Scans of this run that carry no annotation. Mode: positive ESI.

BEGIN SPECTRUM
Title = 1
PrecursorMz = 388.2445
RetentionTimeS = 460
| mass | I (%) |
| ----- | ----- |
| 61.026 | 61 |
| 108.046 | 62 |
| 120.079 | 56 |
| 125.059 | 61 |
| 161.055 | 59 |
| 161.095 | 56 |
| 167.081 | 56 |
| 167.122 | 64 |
| 176.104 | 100 |
| 211.126 | 59 |
| 276.910 | 56 |
| 277.182 | 58 |
| 303.151 | 71 |
| 328.187 | 60 |
END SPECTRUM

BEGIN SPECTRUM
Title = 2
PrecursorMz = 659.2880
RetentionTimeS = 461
| mass | I (%) |
| ----- | ----- |
| 133.093 | 31 |
| 181.101 | 31 |
| 226.947 | 30 |
| 277.168 | 31 |
| 305.203 | 29 |
| 319.199 | 30 |
| 331.190 | 31 |
| 357.290 | 30 |
| 374.302 | 59 |
| 407.292 | 32 |
| 419.224 | 33 |
| 422.278 | 45 |
| 472.317 | 32 |
| 659.283 | 100 |
END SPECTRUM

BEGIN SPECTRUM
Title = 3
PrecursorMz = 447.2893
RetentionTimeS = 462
| mass | I (%) |
| ----- | ----- |
| 84.921 | 21 |
| 112.006 | 22 |
| 181.091 | 22 |
| 193.081 | 23 |
| 239.121 | 22 |
| 259.147 | 22 |
| 279.153 | 24 |
| 308.711 | 29 |
| 312.359 | 24 |
| 357.196 | 24 |
| 389.258 | 22 |
| 445.203 | 23 |
| 445.326 | 46 |
| 447.286 | 100 |
END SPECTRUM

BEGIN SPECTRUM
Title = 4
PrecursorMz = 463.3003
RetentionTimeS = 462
| mass | I (%) |
| ----- | ----- |
| 140.990 | 33 |
| 194.933 | 31 |
| 209.057 | 31 |
| 251.122 | 36 |
| 310.105 | 34 |
| 313.204 | 37 |
| 360.143 | 32 |
| 391.262 | 32 |
| 401.302 | 59 |
| 461.251 | 39 |
| 461.284 | 48 |
| 461.323 | 43 |
| 461.354 | 41 |
| 463.296 | 100 |
END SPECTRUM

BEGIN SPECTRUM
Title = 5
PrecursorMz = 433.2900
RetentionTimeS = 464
| mass | I (%) |
| ----- | ----- |
| 125.022 | 29 |
| 147.117 | 33 |
| 148.969 | 25 |
| 151.012 | 25 |
| 175.146 | 29 |
| 211.138 | 29 |
| 212.125 | 25 |
| 241.153 | 27 |
| 291.219 | 27 |
| 297.046 | 30 |
| 303.230 | 100 |
| 393.182 | 25 |
| 431.313 | 29 |
| 433.290 | 40 |
END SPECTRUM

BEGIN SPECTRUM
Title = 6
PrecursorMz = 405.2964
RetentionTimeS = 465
| mass | I (%) |
| ----- | ----- |
| 101.058 | 49 |
| 145.045 | 48 |
| 149.024 | 45 |
| 169.127 | 49 |
| 184.071 | 88 |
| 209.011 | 46 |
| 211.143 | 60 |
| 229.126 | 51 |
| 251.180 | 46 |
| 264.272 | 49 |
| 293.141 | 51 |
| 315.197 | 100 |
| 403.198 | 46 |
| 403.273 | 71 |
END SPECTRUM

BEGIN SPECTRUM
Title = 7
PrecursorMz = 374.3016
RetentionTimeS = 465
| mass | I (%) |
| ----- | ----- |
| 109.893 | 26 |
| 130.021 | 29 |
| 131.005 | 41 |
| 148.062 | 31 |
| 177.042 | 30 |
| 222.932 | 31 |
| 263.193 | 34 |
| 272.953 | 32 |
| 276.264 | 28 |
| 278.140 | 27 |
| 304.883 | 28 |
| 314.233 | 27 |
| 350.129 | 30 |
| 374.298 | 100 |
END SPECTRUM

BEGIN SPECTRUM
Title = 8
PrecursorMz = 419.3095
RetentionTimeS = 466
| mass | I (%) |
| ----- | ----- |
| 145.103 | 58 |
| 149.020 | 57 |
| 181.967 | 61 |
| 203.103 | 54 |
| 216.068 | 51 |
| 255.070 | 52 |
| 270.145 | 52 |
| 293.138 | 50 |
| 333.210 | 100 |
| 349.209 | 56 |
| 359.260 | 54 |
| 363.167 | 56 |
| 415.954 | 69 |
| 417.298 | 83 |
END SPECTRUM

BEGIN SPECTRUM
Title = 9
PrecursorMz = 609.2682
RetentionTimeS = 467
| mass | I (%) |
| ----- | ----- |
| 140.961 | 32 |
| 221.079 | 29 |
| 351.273 | 30 |
| 353.265 | 42 |
| 373.204 | 33 |
| 547.232 | 33 |
| 559.219 | 31 |
| 591.254 | 47 |
| 605.434 | 34 |
| 606.417 | 33 |
| 607.249 | 65 |
| 607.314 | 37 |
| 607.399 | 40 |
| 609.264 | 100 |
END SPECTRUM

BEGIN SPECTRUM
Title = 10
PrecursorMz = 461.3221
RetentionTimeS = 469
| mass | I (%) |
| ----- | ----- |
| 93.039 | 37 |
| 127.119 | 32 |
| 159.993 | 34 |
| 221.153 | 31 |
| 250.203 | 31 |
| 305.210 | 31 |
| 313.190 | 31 |
| 368.188 | 32 |
| 391.242 | 35 |
| 401.306 | 35 |
| 459.266 | 43 |
| 459.309 | 39 |
| 459.339 | 65 |
| 461.324 | 100 |
END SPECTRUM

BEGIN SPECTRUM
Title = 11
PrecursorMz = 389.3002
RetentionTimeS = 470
| mass | I (%) |
| ----- | ----- |
| 145.062 | 33 |
| 182.115 | 31 |
| 184.938 | 34 |
| 201.125 | 39 |
| 208.066 | 32 |
| 215.112 | 34 |
| 215.954 | 31 |
| 272.933 | 31 |
| 327.221 | 32 |
| 340.891 | 33 |
| 341.208 | 31 |
| 386.129 | 34 |
| 387.241 | 58 |
| 389.304 | 100 |
END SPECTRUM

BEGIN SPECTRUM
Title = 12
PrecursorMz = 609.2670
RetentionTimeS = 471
| mass | I (%) |
| ----- | ----- |
| 109.095 | 16 |
| 110.037 | 19 |
| 121.091 | 16 |
| 206.141 | 19 |
| 251.129 | 17 |
| 353.263 | 94 |
| 353.316 | 18 |
| 354.263 | 34 |
| 355.286 | 16 |
| 364.288 | 18 |
| 369.339 | 18 |
| 607.388 | 20 |
| 607.423 | 28 |
| 609.275 | 100 |
END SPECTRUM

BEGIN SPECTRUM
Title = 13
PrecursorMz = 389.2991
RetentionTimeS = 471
| mass | I (%) |
| ----- | ----- |
| 47.909 | 73 |
| 95.082 | 70 |
| 104.060 | 73 |
| 109.043 | 81 |
| 125.060 | 78 |
| 130.999 | 73 |
| 136.940 | 83 |
| 147.090 | 84 |
| 161.128 | 83 |
| 191.035 | 78 |
| 197.045 | 73 |
| 255.113 | 73 |
| 387.230 | 78 |
| 389.300 | 100 |
END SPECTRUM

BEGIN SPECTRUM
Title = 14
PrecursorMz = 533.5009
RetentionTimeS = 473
| mass | I (%) |
| ----- | ----- |
| 108.081 | 46 |
| 167.141 | 41 |
| 193.087 | 55 |
| 225.111 | 41 |
| 277.132 | 48 |
| 278.244 | 54 |
| 291.217 | 80 |
| 293.183 | 41 |
| 415.253 | 40 |
| 431.213 | 41 |
| 456.202 | 41 |
| 468.864 | 41 |
| 471.391 | 40 |
| 531.362 | 100 |
END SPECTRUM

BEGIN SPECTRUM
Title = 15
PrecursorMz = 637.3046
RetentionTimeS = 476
| mass | I (%) |
| ----- | ----- |
| 109.097 | 13 |
| 149.088 | 13 |
| 250.172 | 15 |
| 305.127 | 15 |
| 311.138 | 13 |
| 333.281 | 19 |
| 353.262 | 19 |
| 393.084 | 16 |
| 433.252 | 13 |
| 525.181 | 30 |
| 581.243 | 100 |
| 582.242 | 38 |
| 583.256 | 15 |
| 637.300 | 34 |
END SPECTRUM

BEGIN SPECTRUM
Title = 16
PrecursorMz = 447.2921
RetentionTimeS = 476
| mass | I (%) |
| ----- | ----- |
| 84.019 | 23 |
| 99.040 | 20 |
| 218.130 | 21 |
| 237.149 | 20 |
| 242.119 | 26 |
| 261.105 | 22 |
| 284.164 | 23 |
| 301.180 | 21 |
| 316.202 | 23 |
| 327.304 | 22 |
| 335.205 | 21 |
| 445.325 | 48 |
| 445.362 | 29 |
| 447.286 | 100 |
END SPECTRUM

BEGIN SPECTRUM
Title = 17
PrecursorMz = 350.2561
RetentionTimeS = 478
| mass | I (%) |
| ----- | ----- |
| 109.102 | 100 |
| 123.117 | 63 |
| 127.111 | 64 |
| 151.034 | 58 |
| 184.079 | 58 |
| 231.141 | 73 |
| 239.231 | 75 |
| 275.128 | 68 |
| 313.270 | 83 |
| 322.944 | 64 |
| 332.989 | 61 |
| 335.291 | 77 |
| 336.270 | 71 |
| 348.256 | 73 |
END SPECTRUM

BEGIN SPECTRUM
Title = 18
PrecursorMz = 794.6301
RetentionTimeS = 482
| mass | I (%) |
| ----- | ----- |
| 158.957 | 30 |
| 175.140 | 37 |
| 194.116 | 34 |
| 220.166 | 32 |
| 221.171 | 100 |
| 236.167 | 66 |
| 250.174 | 45 |
| 255.297 | 30 |
| 406.327 | 48 |
| 407.280 | 43 |
| 408.302 | 40 |
| 411.314 | 33 |
| 449.326 | 34 |
| 520.300 | 30 |
END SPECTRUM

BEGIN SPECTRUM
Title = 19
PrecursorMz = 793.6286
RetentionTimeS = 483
| mass | I (%) |
| ----- | ----- |
| 164.115 | 19 |
| 221.172 | 100 |
| 222.188 | 20 |
| 235.130 | 21 |
| 249.168 | 21 |
| 250.177 | 65 |
| 252.187 | 17 |
| 266.173 | 26 |
| 368.214 | 19 |
| 381.379 | 21 |
| 401.309 | 29 |
| 406.295 | 52 |
| 450.234 | 27 |
| 487.295 | 17 |
END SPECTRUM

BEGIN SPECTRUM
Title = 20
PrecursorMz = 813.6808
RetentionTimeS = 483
| mass | I (%) |
| ----- | ----- |
| 146.976 | 20 |
| 166.002 | 13 |
| 184.071 | 100 |
| 185.077 | 13 |
| 207.996 | 14 |
| 221.166 | 18 |
| 349.209 | 13 |
| 427.244 | 17 |
| 427.294 | 14 |
| 445.290 | 12 |
| 447.280 | 12 |
| 462.329 | 13 |
| 465.295 | 13 |
| 481.246 | 12 |
END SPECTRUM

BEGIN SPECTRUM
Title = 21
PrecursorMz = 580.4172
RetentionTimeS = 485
| mass | I (%) |
| ----- | ----- |
| 109.095 | 11 |
| 137.061 | 12 |
| 175.110 | 11 |
| 190.056 | 14 |
| 203.143 | 11 |
| 219.136 | 12 |
| 221.073 | 12 |
| 221.174 | 13 |
| 259.166 | 11 |
| 309.178 | 14 |
| 408.369 | 14 |
| 543.392 | 12 |
| 554.846 | 11 |
| 580.417 | 100 |
END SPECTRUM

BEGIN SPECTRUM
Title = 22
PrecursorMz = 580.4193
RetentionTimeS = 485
| mass | I (%) |
| ----- | ----- |
| 119.089 | 11 |
| 137.054 | 11 |
| 173.021 | 10 |
| 175.148 | 12 |
| 189.154 | 11 |
| 213.111 | 10 |
| 255.739 | 10 |
| 308.211 | 11 |
| 325.294 | 13 |
| 331.186 | 10 |
| 363.342 | 12 |
| 419.345 | 10 |
| 519.265 | 13 |
| 580.416 | 100 |
END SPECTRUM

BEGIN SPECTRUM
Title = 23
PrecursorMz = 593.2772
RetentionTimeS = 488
| mass | I (%) |
| ----- | ----- |
| 117.092 | 9 |
| 150.064 | 9 |
| 163.107 | 8 |
| 211.085 | 8 |
| 251.126 | 8 |
| 297.162 | 11 |
| 362.289 | 9 |
| 393.256 | 8 |
| 477.355 | 9 |
| 491.323 | 9 |
| 503.236 | 10 |
| 533.258 | 14 |
| 591.376 | 12 |
| 593.272 | 100 |
END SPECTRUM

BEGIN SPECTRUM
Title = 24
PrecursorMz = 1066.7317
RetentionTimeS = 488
| mass | I (%) |
| ----- | ----- |
| 221.172 | 100 |
| 236.158 | 33 |
| 249.169 | 22 |
| 250.174 | 66 |
| 266.171 | 66 |
| 362.299 | 31 |
| 403.317 | 51 |
| 404.319 | 33 |
| 405.329 | 23 |
| 408.304 | 62 |
| 409.309 | 27 |
| 681.412 | 86 |
| 682.418 | 34 |
| 683.431 | 27 |
END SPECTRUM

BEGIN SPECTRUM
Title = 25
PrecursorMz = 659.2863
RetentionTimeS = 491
| mass | I (%) |
| ----- | ----- |
| 131.072 | 11 |
| 251.195 | 11 |
| 267.105 | 16 |
| 277.131 | 18 |
| 279.162 | 11 |
| 301.217 | 11 |
| 305.095 | 11 |
| 343.118 | 12 |
| 370.210 | 11 |
| 377.279 | 11 |
| 377.320 | 13 |
| 435.886 | 15 |
| 471.175 | 11 |
| 659.286 | 100 |
END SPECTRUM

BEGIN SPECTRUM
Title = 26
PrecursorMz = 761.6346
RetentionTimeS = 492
| mass | I (%) |
| ----- | ----- |
| 184.071 | 25 |
| 222.179 | 9 |
| 251.172 | 10 |
| 261.143 | 8 |
| 322.171 | 8 |
| 375.243 | 12 |
| 376.316 | 100 |
| 377.183 | 8 |
| 377.224 | 10 |
| 377.318 | 25 |
| 378.263 | 8 |
| 403.318 | 11 |
| 409.259 | 10 |
| 419.317 | 9 |
END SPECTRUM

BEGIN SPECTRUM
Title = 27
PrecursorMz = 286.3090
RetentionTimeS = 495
| mass | I (%) |
| ----- | ----- |
| 91.054 | 35 |
| 98.095 | 25 |
| 102.090 | 53 |
| 109.101 | 22 |
| 116.029 | 29 |
| 130.998 | 21 |
| 132.088 | 26 |
| 135.078 | 32 |
| 149.006 | 26 |
| 149.088 | 22 |
| 149.134 | 25 |
| 167.027 | 29 |
| 194.103 | 21 |
| 284.299 | 100 |
END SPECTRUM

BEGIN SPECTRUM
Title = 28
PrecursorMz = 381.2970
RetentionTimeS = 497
| mass | I (%) |
| ----- | ----- |
| 98.984 | 76 |
| 109.104 | 67 |
| 109.126 | 41 |
| 111.083 | 41 |
| 116.996 | 40 |
| 123.116 | 54 |
| 139.110 | 39 |
| 147.116 | 100 |
| 171.066 | 48 |
| 182.096 | 40 |
| 193.076 | 41 |
| 259.137 | 50 |
| 304.946 | 41 |
| 363.188 | 42 |
END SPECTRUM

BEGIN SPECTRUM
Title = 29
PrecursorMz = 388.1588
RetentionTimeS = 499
| mass | I (%) |
| ----- | ----- |
| 124.117 | 77 |
| 173.011 | 88 |
| 183.108 | 88 |
| 194.161 | 100 |
| 277.138 | 88 |
| 289.276 | 79 |
| 291.151 | 82 |
| 302.075 | 84 |
| 315.166 | 86 |
| 317.172 | 82 |
| 328.198 | 77 |
| 331.195 | 96 |
| 343.185 | 82 |
| 380.324 | 91 |
END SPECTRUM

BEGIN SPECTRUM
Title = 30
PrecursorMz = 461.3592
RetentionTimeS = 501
| mass | I (%) |
| ----- | ----- |
| 193.084 | 45 |
| 203.029 | 48 |
| 235.138 | 55 |
| 249.184 | 52 |
| 291.198 | 67 |
| 298.189 | 66 |
| 343.151 | 48 |
| 357.154 | 59 |
| 373.350 | 86 |
| 389.238 | 56 |
| 403.203 | 48 |
| 443.346 | 66 |
| 459.339 | 85 |
| 461.356 | 100 |
END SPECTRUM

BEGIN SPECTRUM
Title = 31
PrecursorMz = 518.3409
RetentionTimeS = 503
| mass | I (%) |
| ----- | ----- |
| 137.130 | 24 |
| 211.997 | 24 |
| 232.137 | 37 |
| 339.206 | 23 |
| 371.099 | 22 |
| 385.261 | 36 |
| 389.209 | 27 |
| 515.353 | 31 |
| 515.383 | 55 |
| 516.297 | 24 |
| 516.369 | 27 |
| 516.400 | 24 |
| 516.496 | 52 |
| 518.341 | 100 |
END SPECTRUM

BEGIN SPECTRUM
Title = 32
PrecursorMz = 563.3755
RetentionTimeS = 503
| mass | I (%) |
| ----- | ----- |
| 171.001 | 27 |
| 181.083 | 52 |
| 213.091 | 29 |
| 240.097 | 32 |
| 281.092 | 28 |
| 319.227 | 28 |
| 321.236 | 30 |
| 361.175 | 30 |
| 405.318 | 31 |
| 528.344 | 33 |
| 561.381 | 37 |
| 561.412 | 39 |
| 561.452 | 35 |
| 563.369 | 100 |
END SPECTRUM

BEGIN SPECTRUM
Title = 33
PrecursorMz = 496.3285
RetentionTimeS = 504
| mass | I (%) |
| ----- | ----- |
| 139.021 | 55 |
| 144.077 | 62 |
| 158.962 | 55 |
| 188.103 | 55 |
| 195.069 | 65 |
| 226.950 | 61 |
| 251.085 | 63 |
| 265.105 | 59 |
| 364.332 | 58 |
| 369.276 | 55 |
| 425.323 | 100 |
| 426.324 | 61 |
| 494.300 | 56 |
| 494.539 | 78 |
END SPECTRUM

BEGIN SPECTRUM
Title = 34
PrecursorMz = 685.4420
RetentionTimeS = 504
| mass | I (%) |
| ----- | ----- |
| 139.072 | 46 |
| 181.080 | 42 |
| 181.125 | 44 |
| 223.099 | 44 |
| 294.301 | 42 |
| 296.980 | 44 |
| 305.129 | 51 |
| 317.157 | 44 |
| 381.313 | 43 |
| 406.276 | 48 |
| 586.484 | 45 |
| 630.397 | 46 |
| 682.308 | 44 |
| 683.443 | 100 |
END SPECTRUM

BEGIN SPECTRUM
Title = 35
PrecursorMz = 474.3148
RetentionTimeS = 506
| mass | I (%) |
| ----- | ----- |
| 169.047 | 13 |
| 208.132 | 13 |
| 221.172 | 36 |
| 250.173 | 16 |
| 251.174 | 19 |
| 266.178 | 25 |
| 317.133 | 13 |
| 363.170 | 13 |
| 377.316 | 13 |
| 381.294 | 17 |
| 406.287 | 27 |
| 419.243 | 13 |
| 433.310 | 13 |
| 474.315 | 100 |
END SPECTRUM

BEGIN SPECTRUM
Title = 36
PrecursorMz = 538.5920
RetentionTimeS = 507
| mass | I (%) |
| ----- | ----- |
| 95.085 | 5 |
| 207.014 | 5 |
| 282.313 | 7 |
| 286.310 | 6 |
| 408.122 | 5 |
| 419.246 | 7 |
| 497.336 | 5 |
| 508.252 | 5 |
| 508.283 | 6 |
| 520.576 | 12 |
| 535.273 | 31 |
| 535.337 | 6 |
| 536.276 | 48 |
| 538.592 | 100 |
END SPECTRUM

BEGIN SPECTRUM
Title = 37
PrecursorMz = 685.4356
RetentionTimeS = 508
| mass | I (%) |
| ----- | ----- |
| 95.048 | 27 |
| 127.088 | 28 |
| 301.211 | 30 |
| 323.142 | 30 |
| 347.170 | 39 |
| 355.255 | 30 |
| 377.335 | 28 |
| 417.154 | 28 |
| 461.361 | 27 |
| 504.843 | 27 |
| 682.457 | 27 |
| 683.398 | 31 |
| 683.443 | 52 |
| 685.442 | 100 |
END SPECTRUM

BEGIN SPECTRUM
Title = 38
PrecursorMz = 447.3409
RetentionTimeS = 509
| mass | I (%) |
| ----- | ----- |
| 94.067 | 49 |
| 121.101 | 49 |
| 176.982 | 48 |
| 183.065 | 49 |
| 184.969 | 48 |
| 189.158 | 49 |
| 226.253 | 48 |
| 237.134 | 48 |
| 261.157 | 60 |
| 293.166 | 52 |
| 335.184 | 49 |
| 361.290 | 52 |
| 445.338 | 100 |
| 447.346 | 49 |
END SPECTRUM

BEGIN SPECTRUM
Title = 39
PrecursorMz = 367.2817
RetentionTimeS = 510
| mass | I (%) |
| ----- | ----- |
| 95.083 | 100 |
| 119.081 | 93 |
| 121.061 | 78 |
| 123.077 | 72 |
| 128.122 | 98 |
| 157.101 | 78 |
| 177.077 | 80 |
| 206.099 | 78 |
| 207.074 | 77 |
| 253.137 | 75 |
| 255.120 | 82 |
| 280.123 | 77 |
| 305.159 | 92 |
| 307.247 | 75 |
END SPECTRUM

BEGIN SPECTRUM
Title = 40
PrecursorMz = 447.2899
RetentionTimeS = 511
| mass | I (%) |
| ----- | ----- |
| 136.068 | 25 |
| 179.141 | 22 |
| 211.178 | 20 |
| 229.160 | 23 |
| 231.180 | 22 |
| 234.158 | 22 |
| 247.190 | 24 |
| 349.172 | 25 |
| 391.274 | 22 |
| 426.206 | 20 |
| 440.032 | 21 |
| 445.282 | 24 |
| 445.322 | 22 |
| 447.292 | 100 |
END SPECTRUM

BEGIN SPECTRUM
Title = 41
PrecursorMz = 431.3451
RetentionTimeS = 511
| mass | I (%) |
| ----- | ----- |
| 102.067 | 32 |
| 107.047 | 25 |
| 123.112 | 26 |
| 176.056 | 26 |
| 181.082 | 28 |
| 196.939 | 30 |
| 221.085 | 29 |
| 226.945 | 38 |
| 231.183 | 27 |
| 235.207 | 25 |
| 315.170 | 25 |
| 337.249 | 29 |
| 373.226 | 30 |
| 431.349 | 100 |
END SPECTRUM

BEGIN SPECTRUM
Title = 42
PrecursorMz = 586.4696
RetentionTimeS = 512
| mass | I (%) |
| ----- | ----- |
| 93.081 | 15 |
| 140.964 | 13 |
| 151.151 | 12 |
| 164.083 | 12 |
| 217.155 | 13 |
| 250.175 | 21 |
| 284.294 | 96 |
| 285.298 | 46 |
| 301.170 | 14 |
| 319.221 | 12 |
| 425.343 | 13 |
| 545.248 | 14 |
| 583.885 | 12 |
| 586.464 | 100 |
END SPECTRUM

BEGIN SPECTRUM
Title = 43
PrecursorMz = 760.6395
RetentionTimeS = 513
| mass | I (%) |
| ----- | ----- |
| 151.884 | 14 |
| 164.075 | 10 |
| 184.072 | 31 |
| 221.172 | 22 |
| 236.160 | 12 |
| 250.176 | 25 |
| 292.192 | 10 |
| 373.297 | 16 |
| 374.302 | 13 |
| 375.322 | 100 |
| 376.320 | 31 |
| 377.226 | 12 |
| 377.255 | 12 |
| 757.456 | 12 |
END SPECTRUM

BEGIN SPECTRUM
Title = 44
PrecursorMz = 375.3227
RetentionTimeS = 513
| mass | I (%) |
| ----- | ----- |
| 95.083 | 41 |
| 107.086 | 35 |
| 109.102 | 36 |
| 123.042 | 33 |
| 175.036 | 34 |
| 197.135 | 38 |
| 199.062 | 33 |
| 228.979 | 36 |
| 233.145 | 32 |
| 263.147 | 35 |
| 275.145 | 35 |
| 317.167 | 41 |
| 373.210 | 60 |
| 375.325 | 100 |
END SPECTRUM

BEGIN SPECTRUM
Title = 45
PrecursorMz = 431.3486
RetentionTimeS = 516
| mass | I (%) |
| ----- | ----- |
| 123.033 | 30 |
| 135.116 | 32 |
| 146.051 | 32 |
| 187.115 | 32 |
| 204.103 | 40 |
| 205.108 | 33 |
| 247.121 | 33 |
| 264.173 | 31 |
| 303.183 | 49 |
| 319.157 | 33 |
| 331.228 | 33 |
| 389.186 | 31 |
| 429.289 | 55 |
| 431.348 | 100 |
END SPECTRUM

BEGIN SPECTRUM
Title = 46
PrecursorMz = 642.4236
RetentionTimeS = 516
| mass | I (%) |
| ----- | ----- |
| 117.092 | 47 |
| 133.084 | 47 |
| 153.088 | 32 |
| 195.798 | 34 |
| 210.118 | 34 |
| 255.142 | 34 |
| 293.182 | 35 |
| 376.325 | 37 |
| 595.369 | 33 |
| 623.854 | 35 |
| 639.411 | 47 |
| 639.536 | 37 |
| 640.419 | 37 |
| 642.419 | 100 |
END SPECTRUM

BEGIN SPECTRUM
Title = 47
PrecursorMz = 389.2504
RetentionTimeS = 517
| mass | I (%) |
| ----- | ----- |
| 135.118 | 14 |
| 149.019 | 12 |
| 160.104 | 14 |
| 163.036 | 20 |
| 196.149 | 13 |
| 214.115 | 15 |
| 217.008 | 13 |
| 233.108 | 15 |
| 264.752 | 15 |
| 303.235 | 17 |
| 329.172 | 14 |
| 333.214 | 13 |
| 371.187 | 14 |
| 389.248 | 100 |
END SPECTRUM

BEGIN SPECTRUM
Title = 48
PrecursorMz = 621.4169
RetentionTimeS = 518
| mass | I (%) |
| ----- | ----- |
| 121.065 | 43 |
| 181.123 | 36 |
| 185.117 | 39 |
| 222.146 | 39 |
| 281.143 | 44 |
| 287.309 | 40 |
| 294.164 | 39 |
| 402.004 | 38 |
| 426.226 | 39 |
| 498.386 | 37 |
| 559.436 | 39 |
| 618.457 | 64 |
| 619.459 | 59 |
| 621.414 | 100 |
END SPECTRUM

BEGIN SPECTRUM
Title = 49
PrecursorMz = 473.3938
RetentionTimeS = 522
| mass | I (%) |
| ----- | ----- |
| 163.970 | 14 |
| 164.064 | 15 |
| 164.937 | 15 |
| 176.135 | 13 |
| 239.084 | 15 |
| 375.317 | 13 |
| 401.229 | 14 |
| 426.316 | 17 |
| 428.426 | 16 |
| 429.271 | 14 |
| 446.227 | 21 |
| 471.374 | 20 |
| 471.477 | 14 |
| 473.392 | 100 |
END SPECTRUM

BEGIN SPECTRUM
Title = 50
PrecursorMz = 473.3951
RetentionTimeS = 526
| mass | I (%) |
| ----- | ----- |
| 301.069 | 11 |
| 302.220 | 15 |
| 343.911 | 10 |
| 346.266 | 10 |
| 361.143 | 15 |
| 367.226 | 11 |
| 372.765 | 11 |
| 413.226 | 11 |
| 415.349 | 14 |
| 457.302 | 12 |
| 471.305 | 15 |
| 471.350 | 11 |
| 471.368 | 18 |
| 473.390 | 100 |
END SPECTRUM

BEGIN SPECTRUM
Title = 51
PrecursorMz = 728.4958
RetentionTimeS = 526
| mass | I (%) |
| ----- | ----- |
| 219.097 | 31 |
| 219.796 | 41 |
| 325.204 | 29 |
| 337.266 | 29 |
| 339.067 | 31 |
| 374.211 | 29 |
| 403.313 | 44 |
| 418.234 | 31 |
| 449.306 | 36 |
| 477.277 | 31 |
| 642.412 | 32 |
| 685.435 | 100 |
| 686.438 | 32 |
| 728.506 | 78 |
END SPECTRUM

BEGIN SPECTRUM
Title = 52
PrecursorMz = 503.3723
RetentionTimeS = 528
| mass | I (%) |
| ----- | ----- |
| 123.043 | 62 |
| 123.090 | 32 |
| 137.054 | 30 |
| 179.066 | 29 |
| 185.076 | 32 |
| 207.064 | 31 |
| 240.899 | 29 |
| 248.145 | 35 |
| 265.147 | 29 |
| 300.195 | 34 |
| 457.353 | 31 |
| 467.281 | 30 |
| 501.384 | 100 |
| 503.367 | 62 |
END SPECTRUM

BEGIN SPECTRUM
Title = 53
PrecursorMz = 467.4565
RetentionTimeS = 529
| mass | I (%) |
| ----- | ----- |
| 123.079 | 26 |
| 135.076 | 24 |
| 153.156 | 25 |
| 208.176 | 30 |
| 240.267 | 39 |
| 265.094 | 24 |
| 277.154 | 33 |
| 331.221 | 25 |
| 406.431 | 37 |
| 433.424 | 42 |
| 449.443 | 100 |
| 450.440 | 31 |
| 452.448 | 26 |
| 465.294 | 41 |
END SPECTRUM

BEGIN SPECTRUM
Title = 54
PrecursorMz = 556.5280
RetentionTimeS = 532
| mass | I (%) |
| ----- | ----- |
| 117.090 | 11 |
| 158.960 | 14 |
| 228.231 | 14 |
| 283.261 | 45 |
| 300.285 | 38 |
| 311.300 | 14 |
| 326.182 | 13 |
| 448.248 | 14 |
| 494.512 | 12 |
| 553.369 | 14 |
| 553.378 | 14 |
| 554.370 | 22 |
| 554.875 | 18 |
| 556.531 | 100 |
END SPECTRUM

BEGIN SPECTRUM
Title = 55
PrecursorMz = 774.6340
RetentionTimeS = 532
| mass | I (%) |
| ----- | ----- |
| 105.032 | 13 |
| 123.095 | 14 |
| 149.989 | 16 |
| 164.028 | 12 |
| 173.116 | 12 |
| 184.071 | 100 |
| 185.074 | 25 |
| 268.252 | 12 |
| 282.194 | 16 |
| 292.164 | 12 |
| 483.206 | 12 |
| 591.564 | 13 |
| 771.526 | 15 |
| 774.624 | 28 |
END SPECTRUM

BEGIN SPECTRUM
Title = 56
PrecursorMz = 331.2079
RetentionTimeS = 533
| mass | I (%) |
| ----- | ----- |
| 95.083 | 21 |
| 124.081 | 23 |
| 130.995 | 23 |
| 142.096 | 20 |
| 164.085 | 25 |
| 181.016 | 22 |
| 185.031 | 21 |
| 185.115 | 19 |
| 212.117 | 24 |
| 219.131 | 23 |
| 275.154 | 22 |
| 299.136 | 24 |
| 329.212 | 22 |
| 331.205 | 100 |
END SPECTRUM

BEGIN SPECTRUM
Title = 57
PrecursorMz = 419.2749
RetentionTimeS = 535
| mass | I (%) |
| ----- | ----- |
| 153.049 | 46 |
| 184.071 | 51 |
| 211.150 | 45 |
| 233.088 | 49 |
| 263.094 | 58 |
| 313.180 | 58 |
| 324.148 | 51 |
| 335.191 | 48 |
| 348.226 | 46 |
| 417.209 | 61 |
| 417.224 | 43 |
| 417.270 | 65 |
| 417.296 | 100 |
| 419.278 | 83 |
END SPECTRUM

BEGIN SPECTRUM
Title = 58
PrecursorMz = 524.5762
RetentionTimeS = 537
| mass | I (%) |
| ----- | ----- |
| 109.110 | 21 |
| 137.134 | 27 |
| 165.127 | 22 |
| 177.114 | 22 |
| 181.129 | 21 |
| 265.103 | 21 |
| 268.296 | 26 |
| 283.255 | 25 |
| 286.300 | 20 |
| 488.826 | 20 |
| 522.328 | 20 |
| 522.551 | 27 |
| 522.591 | 35 |
| 524.572 | 100 |
END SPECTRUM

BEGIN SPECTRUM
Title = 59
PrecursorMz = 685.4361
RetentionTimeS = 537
| mass | I (%) |
| ----- | ----- |
| 123.048 | 14 |
| 132.986 | 13 |
| 149.127 | 12 |
| 165.167 | 12 |
| 175.133 | 11 |
| 181.184 | 12 |
| 226.953 | 12 |
| 267.118 | 12 |
| 268.068 | 15 |
| 312.169 | 12 |
| 344.295 | 11 |
| 391.202 | 11 |
| 658.099 | 13 |
| 685.431 | 100 |
END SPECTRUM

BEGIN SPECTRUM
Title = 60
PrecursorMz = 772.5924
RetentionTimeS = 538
| mass | I (%) |
| ----- | ----- |
| 146.967 | 9 |
| 172.106 | 10 |
| 184.070 | 100 |
| 185.079 | 9 |
| 199.146 | 9 |
| 226.951 | 15 |
| 267.798 | 10 |
| 270.980 | 9 |
| 295.148 | 10 |
| 309.260 | 10 |
| 368.928 | 9 |
| 538.433 | 10 |
| 567.391 | 10 |
| 772.593 | 55 |
END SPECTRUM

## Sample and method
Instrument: maXis
Setting: coral reef ARMS plate
Material: scrape of organisms from ARMS plate
Project: Indonesian Coral Reef ARMS
